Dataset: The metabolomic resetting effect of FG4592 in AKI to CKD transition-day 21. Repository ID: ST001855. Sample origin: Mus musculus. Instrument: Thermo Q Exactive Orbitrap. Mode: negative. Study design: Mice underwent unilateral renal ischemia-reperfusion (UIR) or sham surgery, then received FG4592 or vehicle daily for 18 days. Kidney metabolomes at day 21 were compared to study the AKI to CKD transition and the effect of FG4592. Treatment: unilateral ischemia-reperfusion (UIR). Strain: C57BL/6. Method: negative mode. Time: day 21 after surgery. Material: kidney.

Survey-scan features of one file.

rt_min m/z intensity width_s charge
7.86 128.016 4.7e4 6 -
7.86 498.983 4.5e4 4 -
7.86 321.095 4.5e4 6 -
7.86 410.893 3.8e4 3 -
7.86 202.087 3.6e4 6 -
7.87 420.152 8.0e4 4 -
7.87 393.133 7.8e4 4 -
7.87 172.006 4.5e4 5 -
7.87 277.156 4.5e4 5 -
7.88 403.161 8.2e4 3 -
7.88 351.066 6.7e4 4 -
7.88 107.048 6.5e4 4 -
7.88 283.084 3.9e4 2 -
7.88 545.170 4.4e4 3 -
7.89 382.129 1.6e5 4 -
7.89 507.148 1.3e5 3 1
7.89 331.151 9.5e4 5 -
7.89 304.132 8.6e4 5 -
7.89 271.985 7.6e4 5 -
7.89 436.111 7.4e4 4 -
7.89 373.116 6.4e4 4 -
7.89 319.133 6.3e4 3 -
7.89 168.988 6.1e4 7 -
7.89 368.081 4.6e4 4 -
7.89 306.138 4.5e4 5 -
7.89 241.073 4.4e4 4 -
7.89 277.123 4.0e4 5 -
7.90 409.093 9.3e4 5 1
7.90 188.006 8.2e4 5 -
7.90 254.049 8.2e4 5 -
7.90 107.048 7.7e4 2 -
7.90 561.130 7.1e4 3 -
7.91 130.050 2.6e5 16 -
7.91 192.894 1.0e5 6 -
7.91 299.198 3.7e4 3 -
7.92 190.897 1.6e5 7 -
7.92 159.055 4.0e4 4 -
7.93 334.133 4.9e4 3 -
7.94 144.065 2.3e5 82 -
7.94 293.016 1.3e5 4 -
7.94 309.102 7.9e4 7 -
7.95 116.927 6.7e5 4 -
7.95 293.935 1.4e5 4 -
7.95 313.120 1.2e5 7 1
7.95 291.938 1.2e5 5 -
7.95 174.022 5.3e4 6 -
7.95 295.932 4.5e4 4 -
7.97 253.018 3.5e5 5 1
7.97 252.010 1.6e5 4 -
7.97 213.025 1.1e5 51 -
7.98 488.160 1.9e5 4 1
7.98 182.008 5.8e4 8 -
7.98 380.175 4.1e4 5 -
7.99 207.011 6.0e4 5 -
8.00 364.141 2.8e5 4 1
8.01 254.140 6.6e4 4 -
8.02 230.868 4.3e5 5 -
8.02 232.865 5.2e4 5 -
8.02 273.171 4.8e4 12 -
8.03 264.073 4.7e4 4 -
8.05 112.984 6.4e5 18 -
8.05 158.081 4.1e5 19 -
8.05 283.084 3.7e4 10 -
8.06 263.060 7.4e4 9 -
8.06 243.081 5.0e4 4 -
8.06 511.176 4.4e4 3 -
8.09 252.034 1.5e5 4 -
8.09 160.039 1.5e5 5 -
8.09 201.112 1.2e5 18 -
8.09 174.022 8.3e4 5 -
8.09 291.938 2.3e5 4 1
8.09 304.123 2.1e5 7 1
8.09 295.932 7.2e4 5 -
8.09 354.933 5.0e4 6 -
8.09 148.006 4.7e4 9 -
8.09 356.931 4.6e4 5 -
8.11 463.155 4.4e4 4 -
8.12 266.140 6.9e4 5 -
8.12 177.902 4.2e4 55 -
8.13 171.102 7.7e4 87 -
8.14 255.992 4.8e4 4 -
8.14 298.039 3.7e4 4 -
8.15 268.038 8.4e4 7 -
8.16 256.155 3.6e4 8 -
8.16 134.046 5.2e5 8 -
8.16 126.000 6.5e4 4 -
8.16 222.059 5.4e4 4 -
8.17 169.991 9.2e4 5 -
8.17 317.898 4.4e4 4 -
8.18 315.901 5.3e4 5 -
8.18 248.006 3.9e4 4 -
8.18 387.167 4.2e4 5 -
8.20 281.060 5.0e4 6 -
8.21 136.998 2.0e5 86 -
8.21 288.182 6.7e4 4 -
8.22 134.046 4.8e5 3 -
8.22 245.139 4.9e4 19 -
8.22 307.130 4.3e4 4 -
8.22 286.166 4.1e4 11 -
8.22 295.076 3.4e4 4 -
8.22 200.128 8.6e4 4 -
8.22 404.105 4.0e4 55 -
8.22 289.166 3.7e4 6 -
8.23 125.034 2.5e5 50 -
8.23 112.984 6.2e5 11 -
8.23 539.124 1.1e5 3 1
8.24 116.070 6.7e5 30 -
8.24 313.120 2.9e5 7 1
8.24 212.002 4.6e4 4 -
8.24 266.140 3.7e4 6 -
8.24 188.056 3.5e4 125 -
8.25 284.079 3.7e5 3 -
8.25 148.006 3.7e4 13 -
8.26 284.151 6.0e4 4 -
8.26 219.123 5.0e4 7 -
8.27 514.325 1.2e5 4 1
8.27 487.306 8.3e4 4 1
8.27 242.140 6.6e4 4 -
8.27 339.055 4.6e4 4 -
8.27 508.222 3.9e4 4 -
8.28 261.070 5.6e4 4 -
8.29 281.140 4.9e4 13 -
8.29 278.107 9.3e4 4 -
8.29 367.086 4.1e4 2 -
8.31 161.044 5.7e5 261 -
8.32 293.064 1.3e5 4 -
8.33 169.086 5.6e4 7 -
8.35 130.050 2.6e5 18 -
8.35 337.089 4.0e4 54 -
8.36 121.028 7.8e5 7 -
8.36 302.198 8.2e4 11 1
8.36 229.053 6.0e4 5 -
8.37 134.046 5.2e5 4 -
8.37 234.974 9.3e4 4 -
8.38 515.087 3.9e5 4 1
8.38 247.155 1.2e5 8 1
8.39 112.984 5.9e5 3 1
8.39 144.065 2.5e5 24 -
8.39 463.155 1.0e5 4 1
8.39 387.239 6.9e4 8 1
8.39 473.146 4.4e4 4 -
8.39 375.203 3.5e4 9 -
8.39 244.155 5.0e4 4 -
8.42 263.129 1.5e5 5 1
8.42 221.081 1.1e5 16 -
8.42 203.016 4.5e4 4 -
8.43 116.070 7.0e5 8 -
8.43 198.113 1.5e5 5 -
8.43 268.084 6.7e4 3 -
8.43 257.176 4.4e4 12 -
8.44 142.050 3.6e5 57 -
8.44 320.150 9.5e4 4 -
8.44 268.156 6.6e4 4 -
8.44 257.103 5.0e4 4 -
8.45 273.171 1.1e5 6 -
8.45 256.155 7.8e4 5 -
8.46 248.096 3.7e4 7 -
8.47 210.931 4.7e4 59 -
8.47 275.924 4.0e4 5 -
8.47 268.029 3.7e4 3 -
8.48 393.066 3.6e5 4 1
8.49 130.050 2.5e5 13 -
8.49 172.039 4.6e4 13 -
8.49 335.023 3.9e4 5 -
8.49 218.121 3.6e4 3 -
8.50 116.070 6.3e5 3 -
8.50 396.151 1.1e5 4 -
8.50 379.161 1.0e5 4 -
8.50 369.132 9.8e4 4 -
8.50 157.086 8.5e4 17 -
8.50 336.149 2.5e5 4 1
8.52 265.029 6.5e4 4 -
8.53 253.050 7.2e4 3 -
8.53 433.114 4.0e4 3 -
8.54 116.070 6.6e5 7 -
8.54 284.079 4.7e5 3 1
8.54 146.023 1.3e5 11 -
8.54 303.145 6.0e4 3 -
8.54 210.113 5.9e4 4 -
8.55 514.325 8.7e4 3 1
8.55 487.306 8.9e4 3 1
8.56 112.984 6.5e5 12 -
8.56 500.233 6.1e4 10 -
8.56 326.930 3.8e4 3 -
8.57 125.034 2.3e5 9 -
8.57 380.175 6.3e4 4 -
8.59 235.953 5.6e4 54 -
8.59 187.087 2.9e5 4 1
8.59 198.113 2.0e5 5 1
8.59 401.218 6.5e4 12 -
8.61 363.018 3.2e5 4 1
8.61 349.003 9.4e4 4 -
8.61 228.160 5.2e4 12 -
8.61 335.024 4.9e4 5 -
8.63 355.140 6.8e5 4 1
8.63 418.136 7.8e4 4 -
8.64 415.198 1.8e5 8 1
8.64 431.229 1.1e5 5 -
8.64 123.027 4.9e4 168 -
8.64 495.224 3.5e4 13 -
8.67 112.984 5.9e5 3 -
8.67 478.194 5.5e4 8 -
8.68 162.055 4.8e4 6 -
8.69 381.102 1.5e5 4 1
8.70 273.171 8.2e4 14 -
8.70 309.102 6.1e4 7 -
8.70 365.034 5.7e4 4 -
8.71 116.070 7.7e5 6 -
8.71 373.151 1.2e5 4 1
8.71 242.140 7.8e4 5 -
8.71 225.007 4.9e4 4 -
8.71 515.087 3.7e4 3 -
8.72 112.984 6.5e5 4 -
8.72 348.149 3.7e5 4 1
8.72 151.025 3.8e5 348 -
8.72 371.245 3.6e4 8 -
8.74 519.145 5.9e4 5 -
8.74 134.046 5.5e5 5 -
8.74 188.034 3.9e4 12 -
8.75 406.209 1.0e5 14 -
8.75 132.899 9.9e4 51 -
8.76 432.224 6.7e5 18 1
8.76 353.154 7.6e4 3 -
8.76 183.102 3.9e4 29 -
8.76 316.890 3.5e4 69 -
8.77 407.202 1.1e5 18 -
8.77 469.154 1.0e5 13 1
8.77 215.032 6.6e4 64 -
8.77 137.890 6.5e4 74 -
8.77 437.216 6.1e4 12 -
8.77 116.070 6.8e5 5 -
8.77 135.893 1.8e5 77 -
8.77 217.017 5.9e4 5 -
8.78 393.065 9.2e4 4 -
8.79 117.018 2.7e5 4 -
8.79 291.001 9.7e4 5 -
8.79 371.234 7.0e4 19 -
8.80 198.113 1.7e5 5 -
8.82 112.984 6.6e5 5 -
8.82 141.922 3.9e4 5 -
8.83 191.068 6.4e5 4 1
8.83 145.049 1.6e5 178 -
8.83 676.338 1.6e5 4 -
8.83 150.888 4.2e4 23 -
8.83 331.933 3.7e4 4 -
8.84 136.015 3.7e4 7 -
8.86 141.922 5.0e4 3 -
8.86 334.167 4.3e4 5 -
8.87 286.166 5.3e5 5 1
8.88 260.096 9.8e4 4 -
8.88 251.104 6.2e4 5 -
8.88 242.140 4.1e4 4 -
8.88 274.112 3.8e4 5 -
8.89 395.165 2.5e5 5 1
8.89 262.112 4.2e4 5 -
8.91 405.205 3.7e5 19 -
8.91 227.128 1.1e5 19 -
8.91 414.214 8.1e4 4 1
8.91 343.224 5.7e4 3 -
8.91 353.154 5.1e4 3 -
8.91 326.963 3.7e4 3 -
8.91 296.617 3.6e4 4 -
8.92 202.090 7.4e4 4 -
8.92 986.692 5.2e4 3 -
8.92 267.160 3.5e4 21 -
8.93 931.709 4.2e4 5 -
8.94 431.229 8.9e4 6 -
8.94 285.089 6.5e4 3 -
8.94 387.239 5.0e4 6 -
8.94 420.124 3.9e4 3 -
8.94 986.456 3.6e4 12 -
8.94 361.202 2.1e5 4 1
8.94 222.113 2.1e5 4 1
8.94 229.144 7.2e4 15 -
8.94 181.086 4.5e4 11 -
8.94 376.115 3.5e4 4 -
8.95 305.161 1.4e5 3 1
8.95 300.182 1.3e5 10 -
8.96 337.039 1.8e5 4 1
8.96 146.960 1.2e5 18 -
8.96 173.117 1.2e5 41 -
8.96 275.187 3.7e4 7 -
8.96 243.160 5.5e4 20 -
8.96 164.926 4.1e4 26 -
8.96 986.925 3.7e4 6 -
8.97 241.144 8.0e4 19 -
8.97 243.124 7.9e4 5 -
8.97 277.147 5.8e4 13 -
8.99 201.022 1.0e5 5 -
8.99 401.219 8.0e4 9 -
8.99 986.751 4.7e4 9 -
9.00 313.120 6.6e5 8 -
9.00 125.034 2.6e5 38 -
9.00 242.943 4.6e4 29 -
9.01 144.065 2.4e5 34 -
9.01 986.513 6.8e4 6 -
9.01 382.133 6.2e4 4 -
9.01 212.129 5.3e4 5 -
9.02 357.240 5.9e5 4 1
9.02 130.050 3.1e5 32 -
9.02 420.236 2.5e5 4 1
9.02 464.183 9.4e4 20 1
9.02 986.631 8.9e4 4 -
9.02 409.224 7.0e4 4 -
9.02 411.108 5.5e4 4 -
9.02 271.109 3.7e4 5 -
9.03 314.123 1.3e5 8 -
9.03 393.216 6.1e4 4 -
9.03 270.171 5.3e4 7 -
9.03 359.187 4.9e4 4 -
9.03 986.868 4.8e4 6 -
9.03 371.244 4.1e4 6 -
9.04 224.129 3.6e5 6 -
9.04 375.131 1.0e5 4 -
9.04 255.160 9.7e4 8 -
9.04 421.137 4.1e4 3 -
9.04 498.255 3.8e4 4 -
9.06 148.006 4.8e4 10 -
9.07 112.984 7.1e5 20 -
9.07 134.046 5.4e5 14 -
9.07 117.018 2.8e5 20 -
9.07 174.055 1.8e5 4 -
9.07 225.132 5.2e4 5 -
9.08 122.023 5.3e5 99 -
9.08 141.922 3.4e5 6 -
9.08 180.988 7.0e4 12 -
9.09 337.039 1.4e5 4 -
9.09 351.054 4.8e4 4 -
9.10 482.222 3.5e5 12 1
9.10 244.985 1.4e5 13 -
9.10 401.088 8.2e4 4 -
9.11 116.927 8.3e5 14 -
9.11 414.214 7.3e4 4 -
9.11 447.188 6.1e4 7 -
9.11 290.144 4.2e4 4 -
9.12 349.003 4.1e5 4 1
9.12 240.994 5.6e4 3 -
9.12 472.255 3.8e4 4 -
9.13 389.032 3.7e4 4 -
9.14 134.046 5.9e5 4 -
9.14 406.022 7.4e4 4 -
9.14 351.018 6.2e4 5 -
9.14 536.250 4.4e4 3 -
9.14 161.023 3.9e4 24 -
9.14 609.096 3.5e4 3 -
9.15 87.007 4.7e5 194 1
9.15 275.097 4.3e4 12 -
9.15 245.049 7.8e4 5 -
9.15 397.097 3.4e4 3 -
9.16 465.145 1.9e5 4 1
9.19 134.046 5.3e5 2 -
9.19 355.140 7.8e4 4 -
9.19 294.139 6.0e4 5 -
9.19 229.054 5.3e4 6 -
9.19 316.213 5.0e4 12 -
9.19 189.076 4.1e4 19 -
9.20 174.055 7.2e4 5 -
9.20 351.054 4.9e4 5 -
9.20 351.952 3.8e4 3 -
9.21 117.018 3.1e5 15 -
9.21 364.180 4.3e4 5 -
9.22 347.244 5.1e4 8 -
9.23 112.984 7.1e5 8 -
9.23 134.046 5.5e5 3 -
9.23 337.039 3.8e5 4 1
9.23 315.175 6.5e4 3 -
9.23 269.140 5.0e4 6 -
9.23 381.102 4.4e4 4 -
9.24 342.138 6.6e4 5 -
9.24 270.171 6.3e4 5 -
9.24 286.095 6.3e4 4 -
9.24 222.113 3.7e5 4 1
9.24 256.156 5.6e4 4 -
9.24 229.017 3.5e4 5 -
9.25 349.003 4.7e5 4 1
9.25 341.115 6.9e4 7 -
9.25 185.117 6.8e4 11 -
9.25 332.118 3.9e4 3 -
9.26 371.135 1.0e5 4 -
9.26 250.112 3.8e4 5 -
9.26 263.005 3.5e4 5 -
9.27 116.070 7.5e5 21 -
9.27 141.922 6.5e5 12 -
9.27 313.120 6.2e5 7 1
9.27 142.050 3.8e5 75 -
9.27 387.203 2.6e5 4 1
9.27 327.135 5.3e4 6 -
9.31 343.140 8.7e4 4 -
9.32 253.144 6.8e4 4 -
9.32 321.044 3.5e5 4 1
9.32 660.343 1.7e5 3 1
9.32 420.124 3.5e4 7 -
9.33 125.899 3.5e4 17 -
9.34 351.054 5.7e4 4 -
9.35 134.046 5.9e5 9 -
9.35 248.129 4.9e4 7 -
9.35 141.922 7.3e5 5 -
9.35 115.919 2.0e5 75 -
9.36 178.123 4.9e4 5 -
9.36 144.065 2.5e5 13 -
